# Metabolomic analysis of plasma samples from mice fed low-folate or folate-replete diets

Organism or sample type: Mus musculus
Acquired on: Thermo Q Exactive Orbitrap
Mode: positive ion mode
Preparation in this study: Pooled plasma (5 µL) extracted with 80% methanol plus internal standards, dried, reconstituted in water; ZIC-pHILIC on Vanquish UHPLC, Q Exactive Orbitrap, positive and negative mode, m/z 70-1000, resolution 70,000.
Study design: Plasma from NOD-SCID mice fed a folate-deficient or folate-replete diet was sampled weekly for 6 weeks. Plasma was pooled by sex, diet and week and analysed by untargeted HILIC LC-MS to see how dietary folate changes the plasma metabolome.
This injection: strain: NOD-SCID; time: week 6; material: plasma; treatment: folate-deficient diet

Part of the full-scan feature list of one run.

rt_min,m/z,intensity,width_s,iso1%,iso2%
8.61,873.044,2.0e5,11,-,-
8.61,744.438,2.0e5,8,-,-
8.61,169.036,1.1e5,5,-,-
8.63,313.983,5.2e5,8,-,-
8.63,248.113,2.1e5,8,-,-
8.63,175.090,1.3e5,8,-,-
8.63,74.096,1.2e5,6,-,-
8.65,711.068,4.2e5,8,-,-
8.65,448.050,1.8e5,6,-,-
8.65,212.112,1.6e5,8,-,-
8.65,501.054,1.6e5,5,-,-
8.65,897.090,1.4e5,9,-,-
8.65,781.041,1.1e5,7,-,-
8.67,338.050,4.5e5,8,-,-
8.67,803.290,4.0e5,7,-,-
8.67,713.065,3.9e5,9,-,-
8.67,715.062,3.7e5,7,-,-
8.67,340.047,3.6e5,7,-,-
8.67,212.013,3.5e5,47,-,-
8.67,446.053,3.4e5,7,-,-
8.67,782.674,3.1e5,6,-,-
8.67,80.948,2.9e5,14,-,-
8.67,499.057,2.8e5,7,-,-
8.67,336.053,2.1e5,6,-,-
8.67,179.041,2.1e5,6,-,-
8.67,497.059,2.0e5,6,-,-
8.67,177.043,2.0e5,7,-,-
8.67,398.058,1.9e5,5,-,-
8.67,717.060,1.8e5,8,-,-
8.67,342.044,1.5e5,7,-,-
8.67,130.050,1.5e5,13,-,-
8.67,458.026,1.3e5,5,-,-
8.67,136.022,1.2e5,11,-,-
8.67,285.047,1.2e5,6,-,-
8.67,284.060,1.2e5,5,-,-
8.67,502.033,1.1e5,5,-,-
8.67,129.066,9.5e4,7,-,-
8.69,824.542,4.3e5,8,-,-
8.69,379.051,2.7e5,7,-,-
8.69,444.056,2.6e5,6,-,-
8.69,822.960,2.5e5,12,-,-
8.69,781.912,2.1e5,9,-,-
8.69,708.087,2.0e5,5,-,-
8.69,744.484,1.6e5,8,-,-
8.69,125.090,1.3e5,14,-,-
8.71,489.123,4.7e5,7,-,-
8.71,333.098,2.2e5,6,-,-
8.71,264.108,2.0e5,15,-,-
8.71,97.028,1.7e5,8,-,-
8.71,276.074,1.7e5,9,-,-
8.72,191.103,6.9e5,9,-,-
8.72,145.050,5.2e5,9,-,-
8.72,162.076,5.0e5,39,-,-
8.72,287.129,3.6e5,8,-,-
8.72,127.039,3.6e5,13,-,-
8.72,144.066,2.9e5,16,-,-
8.72,256.115,1.7e5,6,-,-
8.74,85.028,5.2e5,12,-,-
8.74,782.620,4.1e5,7,-,-
8.74,910.195,3.3e5,8,-,-
8.74,781.610,2.2e5,17,-,-
8.74,975.353,1.8e5,11,-,-
8.76,826.155,7.2e5,6,-,-
8.76,494.079,6.4e5,31,-,-
8.76,910.262,2.4e5,16,-,-
8.76,750.292,2.3e5,10,-,-
8.76,322.003,2.3e5,7,-,-
8.76,813.681,2.1e5,14,-,-
8.76,511.049,1.9e5,6,-,-
8.78,304.100,5.8e5,9,-,-
8.78,789.615,5.7e5,16,-,-
8.78,744.535,4.3e5,14,-,-
8.78,308.028,4.0e5,7,-,-
8.78,221.063,3.6e5,7,-,-
8.78,286.139,3.3e5,10,-,-
8.78,218.150,2.5e5,5,-,-
8.78,518.114,2.5e5,7,-,-
8.78,230.113,2.1e5,7,-,-
8.80,743.540,5.3e5,8,-,-
8.80,970.586,5.3e5,7,-,-
8.80,872.992,5.1e5,3,-,-
8.80,708.183,4.9e5,13,-,-
8.80,970.142,4.4e5,7,-,-
8.80,641.066,3.4e5,6,-,-
8.80,601.193,3.0e5,9,-,-
8.80,203.043,2.6e5,6,-,-
8.82,812.613,6.1e5,48,-,-
8.82,822.906,3.8e5,9,-,-
8.82,308.114,2.5e5,8,-,-
8.82,809.585,2.5e5,8,-,-
8.82,875.032,2.2e5,9,-,-
8.82,665.223,2.1e5,10,-,-
8.84,803.348,6.5e5,13,-,-
8.84,84.044,4.8e5,12,-,-
8.84,743.491,4.4e5,8,-,-
8.84,853.369,3.8e5,7,-,-
8.84,487.182,3.5e5,7,-,-
8.84,212.175,2.8e5,15,-,-
8.84,861.118,2.5e5,7,-,-
8.86,710.829,5.3e5,21,-,-
8.86,750.343,4.8e5,6,-,-
8.86,782.012,4.2e5,9,-,-
8.86,868.570,3.3e5,5,-,-
8.88,743.791,5.6e5,13,-,-
8.88,782.883,5.4e5,6,-,-
8.90,968.583,7.2e5,27,-,-
8.90,362.083,6.5e5,14,-,-
8.90,132.092,6.0e5,9,-,-
8.92,873.134,6.1e5,14,118,-
8.92,708.514,5.5e5,15,-,-
8.92,327.140,5.2e5,17,-,-
8.92,968.361,4.3e5,19,145,-
8.92,187.070,4.1e5,6,-,-
8.92,826.322,3.7e5,14,-,-
8.92,445.163,3.5e5,19,-,-
8.94,875.331,6.4e5,12,-,-
8.94,710.647,5.9e5,16,-,-
8.94,125.000,5.6e5,12,-,-
8.94,117.076,4.9e5,14,-,-
8.94,970.252,4.6e5,12,-,-
8.96,135.096,6.5e5,10,-,-
8.96,87.079,4.3e5,9,-,-
8.96,259.107,4.0e5,8,-,-
8.96,111.055,2.9e5,14,-,-
8.98,968.806,5.4e5,25,-,-
8.98,72.055,5.0e5,10,-,-
8.98,579.151,3.6e5,28,-,-
8.99,873.329,6.9e5,17,-,-
8.99,714.328,3.7e5,10,-,-
8.99,327.008,2.6e5,73,-,-
9.01,808.581,4.2e5,45,-,-
9.03,743.589,7.0e5,15,-,-
9.03,149.117,6.4e5,437,-,-
9.03,374.091,4.4e5,8,-,-
9.03,970.475,4.0e5,15,-,-
9.03,747.744,3.8e5,31,-,-
9.03,143.019,3.4e5,17,-,-
9.05,708.275,6.4e5,12,-,-
9.05,676.128,5.9e5,6,-,-
9.05,710.966,4.4e5,7,-,-
9.05,641.209,4.2e5,15,-,-
9.05,853.619,3.9e5,16,-,-
9.05,212.014,2.5e5,12,-,-
9.05,190.119,2.4e5,5,-,-
9.07,710.876,6.3e5,15,-,-
9.07,829.172,2.9e5,12,-,-
9.07,682.037,2.8e5,8,-,-
9.09,714.420,5.7e5,13,-,-
9.09,758.215,5.0e5,12,-,-
9.09,789.616,4.1e5,30,-,-
9.09,297.004,3.6e5,10,-,-
9.09,826.266,3.3e5,12,-,-
9.11,217.129,6.3e5,12,-,-
9.11,747.910,6.3e5,29,-,-
9.11,781.912,6.2e5,14,-,-
9.11,212.086,5.3e5,12,-,-
9.11,435.057,4.6e5,12,-,-
9.11,744.776,4.3e5,22,-,-
9.11,641.066,3.7e5,17,-,-
9.11,603.192,1.9e5,6,-,-
9.13,743.638,5.5e5,10,-,-
9.13,782.779,4.2e5,20,-,-
9.13,675.136,4.0e5,29,-,-
9.13,203.042,3.5e5,9,-,-
9.13,212.177,2.5e5,53,-,-
9.15,750.200,5.0e5,13,95,-
9.15,145.050,3.8e5,13,-,-
9.15,785.585,3.6e5,28,-,-
9.15,419.080,2.7e5,7,-,-
9.15,398.058,2.7e5,7,-,-
9.15,853.304,2.4e5,9,-,-
9.17,781.712,7.0e5,15,-,-
9.17,406.079,6.5e5,21,-,-
9.17,787.912,6.3e5,7,-,-
9.17,221.063,5.6e5,13,-,-
9.17,482.134,5.3e5,6,-,-
9.17,212.106,5.2e5,17,-,-
9.17,803.348,5.0e5,10,-,-
9.17,487.089,4.9e5,13,-,-
9.17,323.094,4.6e5,5,-,-
9.17,822.803,4.3e5,12,-,-
9.17,970.363,4.1e5,20,-,-
9.17,968.695,3.9e5,26,-,-
9.17,408.078,3.8e5,29,-,-
9.17,144.066,3.5e5,28,-,-
9.17,85.028,3.2e5,12,-,-
9.17,282.087,3.1e5,7,-,-
9.17,276.074,3.1e5,12,-,-
9.17,215.094,3.1e5,53,-,-
9.17,308.091,3.0e5,8,-,-
9.17,247.129,2.9e5,7,-,-
9.17,759.253,2.7e5,6,-,-
9.17,189.113,2.7e5,10,-,-
9.17,291.118,2.6e5,5,-,-
9.17,368.135,2.4e5,8,-,-
9.17,111.055,2.4e5,13,-,-
9.17,322.004,2.4e5,6,-,-
9.17,172.116,2.2e5,19,-,-
9.17,813.616,2.1e5,8,-,-
9.19,750.391,7.0e5,17,-,-
9.19,290.076,6.6e5,9,-,-
9.19,200.044,6.2e5,13,-,-
9.19,715.757,5.8e5,14,-,-
9.19,750.248,4.9e5,15,-,-
9.19,249.144,4.4e5,7,-,-
9.19,787.759,3.4e5,10,-,-
9.19,391.091,3.2e5,8,-,-
9.19,703.573,2.9e5,15,-,-
9.19,192.168,2.7e5,116,-,-
9.21,130.044,7.2e5,17,-,-
9.21,750.297,7.0e5,7,-,-
9.21,212.084,5.5e5,57,-,-
9.21,822.643,4.3e5,8,-,-
9.21,781.612,4.1e5,7,-,-
9.21,823.066,4.0e5,14,-,-
9.21,403.014,2.6e5,12,-,-
9.23,758.773,5.7e5,7,-,-
9.23,681.813,4.7e5,14,-,-
9.23,835.601,3.5e5,20,-,-
9.25,710.693,5.9e5,6,-,-
9.25,744.822,5.0e5,13,-,-
9.25,676.174,4.8e5,10,-,-
9.25,286.151,4.0e5,8,-,-
9.25,803.524,3.7e5,10,-,-
9.25,682.084,3.6e5,14,-,-
9.26,822.961,7.0e5,21,-,-
9.26,130.056,4.9e5,15,-,-
9.26,743.590,4.7e5,8,-,-
9.26,130.041,2.5e5,13,-,-
9.28,146.093,4.6e5,8,-,-
9.28,682.039,4.6e5,14,-,-
9.28,853.494,4.3e5,19,-,-
9.28,147.084,3.5e5,15,-,-
9.30,191.040,6.2e5,8,-,-
9.30,787.659,5.8e5,12,-,-
9.30,315.127,3.8e5,7,-,-
9.30,110.027,2.6e5,12,-,-
9.30,868.510,2.3e5,19,-,-
9.32,762.243,6.0e5,15,54,-
9.32,311.123,4.5e5,16,-,-
9.32,968.362,4.2e5,14,-,-
9.32,674.900,3.6e5,8,-,-
9.34,130.012,5.6e5,10,-,-
9.34,681.903,4.9e5,16,-,-
9.34,316.054,2.9e5,6,-,-
9.34,130.058,2.8e5,12,-,-
9.34,788.013,2.3e5,8,-,-
9.34,872.992,2.0e5,16,-,-
9.36,85.048,6.9e5,15,-,-
9.36,131.047,6.8e5,15,-,-
9.36,358.164,6.6e5,12,-,-
9.36,708.420,5.9e5,17,-,-
9.36,194.085,4.9e5,105,-,-
9.36,781.811,4.8e5,20,-,-
9.36,293.145,4.1e5,8,-,-
9.36,225.054,4.0e5,12,-,-
9.36,173.092,2.8e5,13,-,-
9.36,714.280,2.3e5,8,-,-
9.36,186.124,1.9e5,32,-,-
9.38,190.119,6.9e5,12,-,-
9.38,716.328,4.0e5,13,-,-
9.38,433.331,3.0e5,537,-,-
9.38,968.472,2.3e5,13,-,-
9.40,710.784,6.0e5,35,-,-
9.40,781.863,4.0e5,9,-,-
9.40,420.014,3.9e5,16,-,-
9.40,708.514,3.7e5,8,-,-
9.40,103.955,3.5e5,115,-,-
9.40,708.135,2.3e5,13,-,-
9.40,147.087,2.2e5,10,-,-
9.42,710.830,6.9e5,9,-,-
9.42,795.057,2.9e5,11,-,-
9.42,679.880,2.7e5,20,-,-
9.44,212.087,4.6e5,9,-,-
9.44,108.011,4.5e5,12,-,-
9.44,803.406,4.4e5,6,-,-
9.44,652.256,3.9e5,6,-,-
9.44,194.118,3.5e5,152,-,-
9.44,155.107,3.5e5,110,-,-
9.44,127.021,2.6e5,8,-,-
9.44,212.014,1.9e5,10,-,-
9.46,501.066,4.6e5,9,-,-
9.46,212.105,4.5e5,28,-,-
9.46,167.048,4.2e5,15,-,-
9.46,273.018,3.8e5,13,-,-
9.46,744.489,3.4e5,13,-,-
9.46,853.370,3.0e5,9,-,-
9.46,338.155,2.6e5,9,-,-
9.46,835.602,1.9e5,22,-,-
9.46,803.349,1.8e5,16,-,-
9.48,360.149,5.1e5,12,-,-
9.48,714.327,4.4e5,11,-,-
9.48,87.055,3.5e5,13,-,-
9.48,762.590,3.4e5,13,-,-
9.48,376.051,2.6e5,8,-,-
9.48,325.113,2.1e5,9,-,-
9.48,626.079,2.1e5,6,-,-
9.48,111.055,1.7e5,87,-,-
9.50,744.536,3.7e5,19,-,-
9.50,381.079,3.4e5,12,-,-
9.50,680.010,3.0e5,8,-,-
9.50,145.050,2.2e5,11,-,-
9.50,525.044,2.0e5,7,-,-
9.50,295.113,1.9e5,9,-,-
9.50,257.149,1.5e5,20,-,-
9.50,170.092,1.4e5,21,-,-
9.50,180.087,1.4e5,8,-,-
9.52,743.590,3.6e5,13,-,-
9.52,873.527,2.7e5,8,-,-
9.52,822.852,2.6e5,13,-,-
9.52,789.308,2.1e5,9,-,-
9.52,219.134,1.8e5,12,-,-
9.52,706.941,1.4e5,5,-,-
9.54,576.192,4.9e5,15,-,-
9.54,268.103,2.7e5,14,-,-
9.54,708.371,1.9e5,12,-,-
9.56,212.106,4.1e5,102,-,-
9.56,781.961,3.8e5,7,-,-
9.56,781.762,3.1e5,12,-,-
9.56,484.106,2.8e5,18,-,-
9.56,365.207,2.3e5,88,-,-
9.56,130.159,2.1e5,92,-,-
9.56,803.525,2.0e5,12,-,-
9.56,295.095,1.7e5,7,-,-
9.56,207.124,1.7e5,77,-,-
9.58,245.161,3.2e5,28,-,-
9.58,716.284,2.8e5,8,-,-
9.58,290.085,2.1e5,13,-,-
9.58,316.982,2.0e5,16,-,-
9.58,212.109,1.9e5,8,-,-
9.58,970.476,1.5e5,8,-,-
9.58,87.044,1.5e5,9,-,-
9.58,185.960,1.3e5,9,-,-
9.58,260.074,1.3e5,17,-,-
9.60,148.133,2.8e5,6,-,-
9.60,226.116,2.4e5,13,-,-
9.61,708.182,2.2e5,13,-,-
9.61,242.125,1.9e5,17,-,-
9.61,213.123,1.4e5,17,-,-
9.61,782.016,1.4e5,9,-,-
9.61,288.119,1.2e5,8,-,-
9.61,281.030,1.1e5,9,-,-
9.63,86.060,2.4e5,89,-,-
9.63,716.327,1.8e5,9,-,-
9.63,249.096,1.3e5,6,-,-
9.63,210.088,1.1e5,7,-,-
9.65,750.344,4.4e5,17,-,-
9.65,715.660,2.0e5,13,-,-
9.65,758.883,1.5e5,12,-,-
9.65,203.114,1.4e5,6,-,-
9.65,190.071,1.2e5,8,-,-
9.67,744.871,2.6e5,6,-,-
9.67,758.716,1.9e5,9,-,-
9.67,396.915,1.1e5,6,-,-
9.67,212.053,9.0e4,6,-,-
9.69,910.528,1.6e5,11,-,-
9.71,744.680,3.3e5,11,-,-
9.71,212.014,1.9e5,74,-,-
9.71,853.495,1.8e5,14,-,-
9.71,745.578,1.5e5,12,-,-
9.71,168.044,1.3e5,7,-,-
9.71,74.096,1.1e5,8,-,-
9.71,178.059,1.1e5,11,-,-
9.73,600.283,4.3e5,19,-,-
9.73,710.874,2.8e5,7,-,-
9.73,212.109,1.9e5,6,-,-
9.73,710.919,1.8e5,12,-,-
9.73,241.079,1.6e5,9,-,-
9.73,252.049,1.4e5,19,-,-
9.73,234.072,1.2e5,8,-,-
9.73,128.071,1.2e5,8,-,-
9.73,144.066,1.1e5,9,-,-
9.73,125.107,9.9e4,6,-,-
9.73,231.124,8.5e4,7,-,-
9.75,606.941,5.1e5,12,76,-
9.75,744.487,2.9e5,6,-,-
9.75,681.856,2.3e5,8,-,-
9.75,193.095,2.1e5,20,-,-
9.75,803.172,1.9e5,11,-,-
9.75,251.054,1.4e5,15,-,-
9.77,212.087,5.6e5,8,-,-
9.77,76.039,5.2e5,12,-,-
9.77,822.908,2.3e5,8,-,-
9.77,445.164,2.0e5,24,-,-
9.77,244.079,2.0e5,15,-,-
9.77,652.212,2.0e5,17,-,-
9.77,676.218,1.5e5,9,-,-
9.77,109.076,1.3e5,18,-,-
9.79,150.014,4.3e5,11,-,-
9.79,310.056,3.6e5,9,-,-
9.79,743.691,2.5e5,17,-,-
9.79,270.064,1.7e5,8,-,-
9.81,88.039,4.2e5,12,-,-
9.81,708.375,2.8e5,8,-,-
9.81,329.149,2.8e5,8,-,-
9.81,873.627,2.7e5,24,-,-
9.81,781.556,2.6e5,13,-,-
9.81,238.045,1.8e5,7,-,-
9.81,79.043,1.7e5,8,-,-
9.81,332.038,1.5e5,8,-,-
